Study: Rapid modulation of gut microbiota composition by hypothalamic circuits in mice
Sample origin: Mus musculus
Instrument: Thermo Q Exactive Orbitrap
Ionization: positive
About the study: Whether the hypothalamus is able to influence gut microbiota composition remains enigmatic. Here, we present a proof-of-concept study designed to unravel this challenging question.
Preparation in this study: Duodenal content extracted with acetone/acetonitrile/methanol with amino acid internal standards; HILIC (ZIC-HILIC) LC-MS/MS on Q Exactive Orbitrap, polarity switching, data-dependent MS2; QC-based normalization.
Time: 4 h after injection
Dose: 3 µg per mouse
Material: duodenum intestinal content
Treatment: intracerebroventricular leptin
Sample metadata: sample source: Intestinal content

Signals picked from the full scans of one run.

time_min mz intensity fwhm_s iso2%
10.49 77.091 3.2e5 19 -
10.49 152.065 3.0e5 25 -
10.49 142.086 2.9e5 32 -
10.49 123.097 2.7e5 19 -
10.49 92.110 2.2e5 70 -
10.49 531.277 2.1e5 16 -
10.49 616.328 2.1e5 16 -
10.49 96.044 1.6e5 19 -
10.49 130.050 1.4e5 25 -
10.49 155.118 1.4e5 29 -
10.49 156.138 1.3e5 35 -
10.49 343.197 1.3e5 25 -
10.49 112.076 1.3e5 38 -
10.49 123.085 1.2e5 22 -
10.49 148.060 1.1e5 32 -
10.49 780.306 9.5e4 25 -
10.49 125.107 8.1e4 19 -
10.49 97.040 7.7e4 19 -
10.49 110.054 7.4e4 41 -
10.49 91.058 5.9e4 22 -
10.54 84.081 1.1e6 16 -
10.54 276.155 5.2e5 16 -
10.54 184.094 4.7e5 13 -
10.54 310.176 4.1e5 16 -
10.54 144.065 4.1e5 22 -
10.54 60.081 2.9e5 16 -
10.54 83.041 2.5e5 38 -
10.54 317.181 2.1e5 19 -
10.54 100.112 1.7e5 29 -
10.54 108.057 1.6e5 51 -
10.54 323.217 1.1e5 16 -
10.54 85.026 8.3e4 16 -
10.60 219.134 1.1e6 13 -
10.60 162.166 9.5e5 19 -
10.60 162.101 8.2e5 22 -
10.60 260.160 6.6e5 19 -
10.60 329.181 4.3e5 16 -
10.65 79.985 2.8e5 19 -
10.65 780.346 1.1e5 19 -
10.70 284.029 6.6e5 10 -
10.70 112.896 6.3e5 16 -
10.70 121.016 3.5e5 19 -
10.70 140.995 2.8e5 13 -
10.70 114.893 2.5e5 13 -
10.70 79.996 2.4e5 13 -
10.70 140.047 1.4e5 16 -
10.70 136.043 1.1e5 51 -
10.76 187.108 1.3e6 16 -
10.76 542.731 1.2e6 13 -
10.76 376.806 1.1e6 13 -
10.76 80.987 1.0e6 22 -
10.76 460.768 8.2e5 13 -
10.76 117.066 6.1e5 13 -
10.76 82.991 5.6e5 19 -
10.76 544.729 5.4e5 13 -
10.76 626.692 4.8e5 13 -
10.76 162.059 4.4e5 19 -
10.76 294.843 3.8e5 13 -
10.76 126.921 3.2e5 16 -
10.76 210.882 3.1e5 13 -
10.76 358.834 1.0e5 13 -
10.81 79.987 1.7e6 16 -
10.81 79.986 5.3e5 19 -
10.81 190.912 2.5e5 13 -
10.81 319.140 2.2e5 19 -
10.81 82.985 1.1e5 16 -
10.86 79.992 1.1e6 22 -
10.86 79.970 6.9e5 22 -
10.86 80.009 5.8e5 25 -
10.86 111.044 5.8e5 29 -
10.86 116.076 4.3e5 16 -
10.86 180.087 3.6e5 19 -
10.86 79.994 3.1e5 19 -
10.86 129.104 3.0e5 45 -
10.86 152.022 2.9e5 32 -
10.86 132.109 2.4e5 22 -
10.86 132.142 2.2e5 45 -
10.86 154.026 2.0e5 16 -
10.86 166.079 1.9e5 22 -
10.86 106.951 1.8e5 22 -
10.86 205.097 1.6e5 67 -
10.86 138.049 1.5e5 26 -
10.86 231.170 1.4e5 26 -
10.86 139.915 1.4e5 19 -
10.86 104.053 1.4e5 29 -
10.86 166.092 1.2e5 19 -
10.86 98.060 1.1e5 19 -
10.86 160.133 9.6e4 26 -
10.86 173.128 8.5e4 16 -
10.86 149.060 7.9e4 19 -
10.91 176.113 1.7e6 61 -
10.91 146.081 1.6e6 16 -
10.91 152.054 6.6e5 70 -
10.91 133.108 2.4e5 29 -
10.91 130.123 1.5e5 54 -
10.91 167.083 1.2e5 16 -
10.91 233.078 9.2e4 13 -
10.91 189.052 8.6e4 16 -
10.91 165.055 7.9e4 13 -
10.91 306.279 6.6e4 13 -
